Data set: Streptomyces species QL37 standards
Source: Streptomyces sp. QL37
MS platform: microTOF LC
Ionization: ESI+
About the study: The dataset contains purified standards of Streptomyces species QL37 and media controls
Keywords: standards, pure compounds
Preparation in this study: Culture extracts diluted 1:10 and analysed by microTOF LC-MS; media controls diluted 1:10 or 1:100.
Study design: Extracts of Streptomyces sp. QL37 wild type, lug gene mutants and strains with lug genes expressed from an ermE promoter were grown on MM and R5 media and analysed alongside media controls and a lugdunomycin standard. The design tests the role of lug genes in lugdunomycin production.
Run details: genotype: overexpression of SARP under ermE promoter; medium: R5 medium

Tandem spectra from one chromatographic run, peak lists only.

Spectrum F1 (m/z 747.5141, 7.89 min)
# strong (>50%)
747.5052
# medium (10-50%)
744.8555 745.1827 745.5207 745.8492
# weak (<10%)
380.6701 390.0659 447.2930 504.3208 555.8026 563.3996 663.4622 670.4644 688.4559

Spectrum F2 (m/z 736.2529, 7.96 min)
# strong (>50%)
736.2504
# medium (10-50%)
733.2927 733.5072
# weak (<10%)
351.2194 402.2680 474.2974 485.0031 537.0400 699.7272 724.2938 731.6002 732.7095 732.8840 733.1120

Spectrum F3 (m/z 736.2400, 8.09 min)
# strong (>50%)
736.2445
# weak (<10%)
234.1525 237.1501 242.2873 337.1934 490.3046 702.0765 719.6817 719.8857 732.8944 733.0921 733.4890 733.6818 733.9960

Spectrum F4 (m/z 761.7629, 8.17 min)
# strong (>50%)
761.7637
# weak (<10%)
292.2028 511.3289 547.3595 554.3669 555.3836 584.9025 642.4080 688.4677 709.4874 721.4630 758.0144 758.4891 759.4936

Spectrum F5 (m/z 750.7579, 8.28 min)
# strong (>50%)
750.7506
# weak (<10%)
447.2994 475.7955 491.3224 504.3300 511.3321 529.1797 549.3607 579.6487 621.4258 723.4716 736.2386 748.2803 748.8813

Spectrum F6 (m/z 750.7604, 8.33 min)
# strong (>50%)
750.7573
# weak (<10%)
453.2984 493.9707 539.3315 569.8842 590.3643 630.4645 743.3358 747.4918 747.7649 748.1743 748.3096 748.4941 748.6986

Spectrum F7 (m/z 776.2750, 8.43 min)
# strong (>50%)
776.2813
# weak (<10%)
492.3311 533.3413 664.4553 739.5011 761.7841 771.2950 773.0224 773.5209 773.7260 773.9221 774.1257 774.3267 774.5562

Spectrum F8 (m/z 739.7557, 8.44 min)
# strong (>50%)
739.7562
# weak (<10%)
431.2800 475.2991 519.3340 563.3941 664.9318 673.5427 722.5137 725.2058 735.4895 735.9873 736.1746 736.4811 736.9397

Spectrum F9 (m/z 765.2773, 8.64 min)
# strong (>50%)
765.2734
# weak (<10%)
412.2636 447.2983 634.5073 646.6374 728.7547 751.3023 753.9276 762.1298 762.3026 762.5180 762.9285 763.3061 763.5226

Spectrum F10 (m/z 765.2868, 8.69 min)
# strong (>50%)
765.2769
# weak (<10%)
649.9512 679.4607 740.2368 753.9099 761.2003 762.1141 762.3430 762.5340 762.7191 762.9294 763.1146 763.3287 763.5142

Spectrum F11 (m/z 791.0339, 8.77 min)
# strong (>50%)
791.0391
# weak (<10%)
438.2994 591.8891 695.8654 753.7111 754.8314 764.9384 773.7080 773.9422 774.3395 776.0208 784.8742 787.5236 789.5310

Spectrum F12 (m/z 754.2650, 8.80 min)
# strong (>50%)
754.2659
# weak (<10%)
380.2465 627.9071 674.4789 717.4954 718.0009 722.0657 725.4871 741.5129 742.6985 751.4974 751.8998 752.0962 752.6830

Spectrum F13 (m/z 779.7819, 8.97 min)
# strong (>50%)
779.7741
# weak (<10%)
504.3425 650.4285 665.4341 709.4678 762.7083 763.0935 764.9362 777.0104 777.5487 777.6968 777.8578 778.0122 778.1970

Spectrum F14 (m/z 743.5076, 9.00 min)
# strong (>50%)
743.5031
# weak (<10%)
277.8394 407.2922 488.5440 518.8419 523.6810 549.3619 682.0607 722.0618 725.6627 733.4608 737.4595 740.2442 741.9881

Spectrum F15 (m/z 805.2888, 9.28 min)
# strong (>50%)
805.2892
# medium (10-50%)
802.9377 803.1382 803.3409 803.5377 803.7291
# weak (<10%)
765.3303 773.8876 793.9339 794.1329 794.3284 794.9318 802.0318 802.7228

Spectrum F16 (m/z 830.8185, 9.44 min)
# strong (>50%)
830.8211
# weak (<10%)
504.3349 533.3550 794.2948 794.5428 794.8036 804.5278 814.9589 816.5516 826.5720 827.3385 827.7947 828.9647 829.0940
